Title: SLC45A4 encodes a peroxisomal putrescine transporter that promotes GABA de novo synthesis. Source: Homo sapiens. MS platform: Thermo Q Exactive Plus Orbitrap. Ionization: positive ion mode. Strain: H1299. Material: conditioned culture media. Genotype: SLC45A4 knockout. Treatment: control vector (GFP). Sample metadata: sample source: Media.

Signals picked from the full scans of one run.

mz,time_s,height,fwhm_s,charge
148.061,957,4.9e4,36,-
168.066,957,4.7e4,17,-
473.302,957,4.3e4,3,-
222.170,957,4.1e4,2,-
724.469,958,4.7e4,3,-
191.092,958,4.1e4,6,-
144.928,958,5.0e4,9,-
451.288,958,4.8e4,13,-
123.117,958,4.6e4,15,-
240.925,958,4.1e4,8,-
85.040,959,9.4e4,138,-
171.113,959,4.6e4,5,-
149.081,960,1.1e5,163,-
96.056,960,6.1e4,592,-
200.989,960,5.1e4,27,-
179.118,961,4.5e4,7,-
175.108,961,7.8e4,151,-
230.989,961,4.5e4,9,-
680.443,962,7.6e4,205,-
89.054,962,6.0e4,67,-
247.034,962,4.2e4,3,-
210.930,962,4.1e4,3,-
131.045,962,1.4e5,96,-
280.175,962,5.7e4,98,-
150.113,962,4.9e4,16,-
173.092,962,4.6e4,5,-
117.030,962,4.6e4,6,-
385.091,962,4.1e4,6,-
211.097,963,7.4e4,8,-
276.196,963,5.9e4,92,-
448.276,963,4.6e4,3,-
446.260,963,4.5e4,17,-
195.138,963,4.2e4,6,-
305.159,963,1.5e5,139,-
300.892,963,6.0e4,43,-
233.079,963,4.9e4,7,-
392.265,963,4.7e4,25,-
178.072,963,4.7e4,18,-
213.149,963,4.3e4,5,-
399.249,963,5.7e4,96,-
197.128,964,4.9e4,6,-
407.262,964,5.0e4,9,-
284.185,964,4.8e4,12,-
176.092,964,4.8e4,61,-
296.171,964,4.3e4,11,-
429.275,965,5.3e4,11,-
473.302,965,4.5e4,12,-
213.160,965,4.5e4,24,-
111.067,965,4.2e4,11,-
341.252,966,6.3e4,151,-
141.091,966,4.9e4,35,-
214.180,966,4.7e4,12,-
222.170,966,4.2e4,3,-
237.164,966,4.8e4,43,-
173.081,966,4.7e4,4,-
183.113,966,4.3e4,21,-
158.922,967,5.1e4,25,-
325.212,967,4.2e4,3,-
216.123,967,4.4e4,6,-
243.084,967,4.5e4,5,-
160.062,968,5.6e4,89,-
114.055,968,4.5e4,40,-
228.160,968,4.2e4,10,-
139.076,968,4.4e4,35,-
139.087,968,4.2e4,6,-
250.058,969,4.9e4,24,-
236.149,969,4.9e4,12,-
437.793,969,4.6e4,4,-
206.103,969,4.3e4,12,-
415.780,969,4.2e4,12,-
261.131,969,4.5e4,8,-
131.071,970,1.9e5,179,-
220.926,970,1.5e5,130,-
313.257,970,1.3e5,167,-
131.086,970,1.1e5,253,-
155.107,970,6.6e4,153,-
302.269,970,6.0e4,84,-
158.922,970,5.7e4,12,-
216.160,970,5.2e4,96,-
400.254,970,4.6e4,3,-
344.207,970,7.2e4,89,-
266.160,970,4.5e4,17,-
247.034,970,4.4e4,8,-
139.135,970,4.2e4,8,-
203.092,970,4.2e4,5,-
240.108,970,5.2e4,22,-
112.076,971,6.7e4,158,-
111.067,973,4.6e4,10,-
98.072,974,4.3e4,11,-
222.170,974,4.2e4,6,-
211.096,974,8.5e4,8,-
212.128,974,5.7e4,77,-
168.066,974,4.5e4,5,-
446.260,974,4.4e4,19,-
288.254,974,4.1e4,12,-
219.123,975,9.9e4,166,-
173.081,975,4.4e4,12,-
213.149,975,4.2e4,13,-
370.244,975,6.7e4,170,-
392.265,975,4.6e4,5,-
240.884,976,4.1e4,11,-
247.034,977,4.5e4,11,-
205.143,978,5.8e4,150,-
451.289,978,5.3e4,12,-
186.149,978,4.1e4,5,-
156.102,978,8.8e4,178,-
255.207,978,4.7e4,28,-
246.170,978,4.3e4,13,-
322.186,978,1.7e5,141,-
211.096,978,7.3e4,6,-
207.159,978,4.7e4,16,-
185.118,979,7.1e4,113,-
407.262,979,5.1e4,8,-
401.207,979,4.9e4,20,-
272.259,979,4.8e4,4,-
134.056,979,4.3e4,5,-
223.154,979,1.5e5,319,-
144.928,979,5.6e4,16,-
606.370,979,5.1e4,11,-
400.254,979,4.3e4,5,-
97.065,980,6.9e4,161,-
179.128,980,6.1e4,110,-
214.180,980,5.1e4,13,-
197.128,980,5.0e4,85,-
159.113,980,5.0e4,16,-
225.110,980,4.5e4,12,-
252.189,980,4.4e4,14,-
183.102,980,1.1e5,143,-
415.780,980,4.4e4,7,-
198.185,980,4.3e4,10,-
266.124,980,4.3e4,4,-
395.239,980,4.1e4,2,-
194.139,980,4.1e4,10,-
179.118,980,4.4e4,2,-
267.180,981,1.3e5,165,-
169.086,981,8.1e4,122,-
166.086,982,1.3e5,388,-
196.097,982,8.8e4,163,-
185.129,982,7.2e4,587,-
125.096,982,4.1e4,3,-
200.005,982,5.2e4,37,-
326.196,982,5.2e4,11,-
75.101,982,4.9e4,4,-
168.066,982,4.9e4,4,-
239.164,982,4.4e4,16,-
238.092,982,4.2e4,3,-
376.211,982,4.2e4,2,-
236.149,982,4.2e4,2,-
193.119,983,6.2e4,137,-
120.102,983,4.1e4,7,-
211.097,983,7.8e4,3,-
503.330,983,5.4e4,37,-
184.097,983,5.3e4,58,-
393.767,983,4.5e4,6,-
158.922,983,4.5e4,5,-
284.186,983,4.4e4,12,-
448.276,983,4.3e4,4,-
200.989,984,5.0e4,4,-
240.196,984,4.4e4,4,-
211.096,985,8.6e4,4,-
198.185,985,4.9e4,2,-
433.284,985,4.7e4,12,-
227.128,985,7.7e4,117,-
171.102,985,7.5e4,132,-
203.053,985,5.0e4,73,-
144.066,985,4.7e4,7,-
84.045,985,4.6e4,5,-
272.259,985,4.6e4,7,-
216.980,985,4.4e4,6,-
208.935,986,1.0e5,165,-
180.982,986,4.6e4,19,-
173.080,986,4.6e4,5,-
206.129,986,4.1e4,22,-
407.263,986,4.4e4,1,-
150.113,986,4.8e4,11,-
210.113,987,7.4e4,154,-
186.149,987,4.1e4,4,-
234.134,988,1.9e5,172,-
351.178,988,6.2e4,131,-
115.076,988,8.5e4,165,-
437.793,988,4.5e4,7,-
97.040,989,1.7e5,339,-
158.056,989,4.1e4,9,-
167.107,989,6.9e4,151,-
244.155,989,4.3e4,5,-
222.170,989,4.2e4,6,-
186.953,991,8.3e4,166,-
451.289,991,5.1e4,4,-
606.370,991,5.1e4,4,-
101.035,991,9.7e4,116,-
119.086,991,7.9e4,153,-
169.002,991,5.2e4,53,-
240.884,991,4.5e4,6,-
206.103,991,4.2e4,4,-
211.096,991,6.9e4,5,-
169.123,991,4.2e4,7,-
271.079,992,1.7e5,131,-
240.108,992,4.9e4,23,-
255.207,992,4.7e4,6,-
131.082,992,4.5e4,6,-
141.102,992,4.5e4,2,-
120.102,992,4.3e4,4,-
288.254,992,4.1e4,9,-
179.118,992,4.1e4,11,-
163.112,992,1.0e5,168,-
210.930,992,5.0e4,11,-
448.276,992,4.4e4,5,-
216.123,992,4.7e4,43,-
415.780,993,5.0e4,11,-
158.067,993,4.1e4,4,-
110.072,993,4.1e4,4,-
175.119,993,4.6e4,5,-
296.171,993,4.2e4,4,-
211.096,994,7.7e4,2,-
180.160,994,4.7e4,48,-
326.196,994,4.4e4,8,-
172.097,994,9.2e4,160,-
400.254,994,4.4e4,2,-
150.092,994,4.3e4,2,-
203.934,994,4.2e4,4,-
193.107,995,1.1e5,365,-
109.102,995,5.9e4,94,-
256.264,995,4.9e4,55,-
222.149,995,4.8e4,52,-
183.113,996,4.2e4,5,-
173.129,996,4.2e4,23,-
111.067,996,4.1e4,8,-
280.163,996,1.8e5,170,-
168.102,996,9.4e4,187,-
211.096,996,7.8e4,4,-
217.118,996,6.6e4,142,-
173.081,996,4.7e4,12,-
451.289,996,4.5e4,4,-
246.170,996,4.4e4,16,-
265.177,996,5.7e4,95,-
272.259,996,4.5e4,9,-
205.107,996,4.1e4,5,-
184.118,997,9.7e4,144,-
300.892,997,4.8e4,12,-
255.207,997,4.4e4,8,-
201.124,997,5.2e4,54,-
437.793,997,5.0e4,5,-
182.082,997,4.7e4,31,-
200.989,997,4.5e4,10,-
201.073,997,4.1e4,6,-
98.072,997,4.2e4,8,-
606.370,998,5.2e4,22,-
244.155,998,4.8e4,5,-
84.045,998,4.5e4,7,-
111.081,998,8.4e4,134,-
196.133,998,4.2e4,10,-
139.076,999,4.5e4,8,-
141.091,999,4.5e4,27,-
123.117,999,4.2e4,16,-
150.092,999,4.1e4,7,-
209.129,999,9.5e4,276,-
407.262,1000,4.6e4,9,-
206.103,1000,4.2e4,5,-
385.091,1000,4.1e4,6,-
148.061,1000,4.7e4,27,-
448.276,1000,4.4e4,7,-
142.939,1000,4.4e4,6,-
175.119,1000,4.3e4,5,-
134.118,1000,4.2e4,3,-
214.180,1001,4.9e4,36,-
437.793,1001,5.1e4,7,-
228.144,1001,1.3e5,170,-
211.096,1001,7.5e4,5,-
564.360,1002,6.0e4,176,-
154.086,1002,5.4e4,118,-
302.196,1002,5.4e4,91,-
495.315,1002,5.0e4,5,-
213.149,1002,4.2e4,6,-
272.259,1002,4.2e4,8,-
123.081,1002,9.6e4,158,-
194.139,1002,4.3e4,7,-
182.118,1002,1.6e5,430,-
227.176,1002,5.9e4,105,-
173.080,1002,5.3e4,5,-
198.185,1002,4.6e4,34,-
395.239,1002,4.6e4,3,-
266.160,1002,4.2e4,9,-
186.113,1003,1.0e5,173,-
88.040,1003,8.8e4,157,-
300.892,1003,4.6e4,5,-
448.276,1003,4.9e4,8,-
159.077,1003,4.7e4,13,-
186.149,1003,4.4e4,12,-
460.312,1004,1.2e5,251,-
504.338,1004,1.2e5,263,-
328.145,1004,7.6e4,102,-
183.113,1004,4.9e4,10,-
446.260,1004,4.3e4,7,-
103.051,1004,6.7e4,137,-
228.150,1004,5.7e4,106,-
123.117,1004,4.6e4,8,-
211.096,1004,7.9e4,12,-
107.071,1005,1.0e5,172,-
150.113,1005,5.6e4,82,-
111.067,1005,4.2e4,5,-
459.806,1005,4.2e4,4,-
179.118,1005,4.1e4,13,-
73.029,1006,6.4e4,371,-
166.052,1006,4.5e4,4,-
162.113,1006,4.3e4,30,-
326.196,1006,4.3e4,6,-
376.211,1007,5.3e4,31,-
433.284,1007,4.9e4,20,-
121.065,1007,4.4e4,4,-
278.212,1007,5.1e4,58,-
207.159,1007,4.9e4,25,-
237.164,1007,4.7e4,15,-
415.780,1008,5.4e4,23,-
184.097,1008,4.7e4,31,-
296.171,1008,4.2e4,5,-
210.930,1008,4.1e4,5,-
123.056,1008,2.0e5,168,-
186.149,1008,5.0e4,18,-
385.091,1008,4.5e4,2,-
196.133,1008,4.3e4,9,-
120.102,1009,4.5e4,16,-
125.096,1009,4.2e4,4,-
139.087,1009,4.5e4,4,-
99.081,1009,4.5e4,8,-
246.170,1010,4.7e4,40,-
225.110,1010,4.5e4,9,-
230.175,1010,8.6e4,154,-
392.265,1010,5.0e4,9,-
139.112,1010,4.5e4,8,-
205.107,1010,4.3e4,6,-
300.892,1010,4.1e4,8,-
172.133,1011,8.8e4,178,-
200.005,1011,4.5e4,2,-
247.034,1011,4.1e4,10,-
180.160,1011,4.9e4,43,-
473.302,1012,5.4e4,11,-
230.917,1012,4.7e4,27,-
130.123,1012,4.2e4,5,-
111.067,1012,4.5e4,4,-
236.149,1012,4.4e4,5,-
257.179,1013,1.1e5,437,-
407.262,1013,5.0e4,7,-
437.291,1013,1.1e5,154,-
202.144,1013,7.6e4,168,-
267.120,1013,7.2e4,153,-
244.264,1013,4.4e4,5,-
182.082,1013,4.1e4,3,-
255.207,1014,4.8e4,22,-
284.185,1014,4.7e4,6,-
219.134,1014,2.2e5,609,-
187.144,1014,4.9e4,27,-
228.160,1014,4.4e4,7,-
241.148,1014,4.3e4,7,-
240.196,1014,4.2e4,2,-
179.118,1014,4.2e4,6,-
191.092,1014,4.1e4,8,-
175.119,1015,4.6e4,14,-
301.141,1015,4.4e4,7,-
211.096,1015,6.7e4,7,-
168.066,1015,4.2e4,9,-
250.179,1015,4.1e4,4,-
142.939,1016,5.2e4,61,-
158.067,1016,4.2e4,8,-
100.051,1016,4.2e4,3,-
451.289,1016,6.5e4,19,-
208.118,1016,5.9e4,241,-
200.005,1016,4.1e4,4,-
139.087,1017,4.8e4,4,-
201.124,1017,4.5e4,8,-
84.045,1017,4.4e4,4,-
171.113,1017,4.2e4,3,-
173.129,1018,4.8e4,55,-
89.072,1018,1.5e5,597,-
241.148,1018,4.5e4,2,-
192.123,1019,9.9e4,352,-
125.032,1019,8.4e4,117,-
211.096,1019,6.9e4,8,-
281.159,1019,5.1e4,59,-
262.907,1019,6.3e4,45,-
95.086,1019,5.3e4,91,-
158.922,1019,5.0e4,58,-
143.082,1019,5.1e4,91,-
395.239,1019,5.0e4,16,-
178.022,1020,1.7e5,151,-
216.123,1020,4.8e4,7,-
123.117,1020,4.5e4,8,-
252.189,1020,4.3e4,14,-
280.175,1020,5.0e4,49,-
473.302,1020,4.8e4,4,-
183.113,1020,4.7e4,9,-
139.012,1021,4.6e4,11,-
153.091,1021,6.8e4,152,-
255.120,1021,4.4e4,3,-
206.129,1021,4.3e4,7,-
144.928,1021,9.8e4,71,-
448.276,1021,4.4e4,21,-
75.100,1021,4.3e4,4,-
134.118,1022,4.9e4,66,-
237.164,1022,4.4e4,15,-
247.004,1022,7.9e4,86,-
